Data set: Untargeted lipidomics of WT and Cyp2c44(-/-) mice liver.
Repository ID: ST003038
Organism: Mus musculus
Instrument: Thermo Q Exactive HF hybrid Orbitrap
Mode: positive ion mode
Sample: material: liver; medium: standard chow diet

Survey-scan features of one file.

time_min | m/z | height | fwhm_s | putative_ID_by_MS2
10.40 | 1319.232 | 1.2e8 | 4 |
10.40 | 1326.275 | 1.9e7 | 3 |
10.41 | 369.351 | 5.2e8 | 4 | C27H45+
10.41 | 906.850 | 2.3e8 | 5 | TG 54:1, C57H108O6 [M+NH4]+
10.41 | 668.635 | 1.1e8 | 4 | CE 18:1, C45H78O2 [M+NH4]+
10.42 | 1293.217 | 5.1e7 | 4 |
10.42 | 880.835 | 3.6e7 | 5 |
10.42 | 202.216 | 1.5e7 | 127 | C12H28NO+
10.44 | 946.880 | 1.4e7 | 5 | TG 57:2, C60H112O6 [M+NH4]+
10.44 | 1267.202 | 1.2e7 | 5 |
10.46 | 920.866 | 1.9e7 | 5 | TG 55:1, C58H110O6 [M+NH4]+
10.47 | 986.912 | 3.2e7 | 5 |
10.49 | 960.896 | 7.0e7 | 4 |
10.49 | 864.841 | 1.6e7 | 5 |
10.50 | 934.882 | 5.5e7 | 4 |
10.56 | 1195.124 | 1.1e7 | 4 |
10.59 | 988.928 | 1.8e7 | 4 | TG 60:2, C63H118O6 [M+NH4]+
10.61 | 962.912 | 1.5e7 | 5 |
10.68 | 1263.185 | 2.3e7 | 4 |
10.71 | 1066.953 | 4.7e7 | 5 |
10.77 | 758.571 | 1.3e7 | 108 | PC 34:2, C42H80NO8P [M+H]+
10.78 | 1331.248 | 1.2e7 | 4 |
10.94 | 1066.952 | 3.1e7 | 4 |
11.81 | 237.083 | 1.7e7 | 105 |
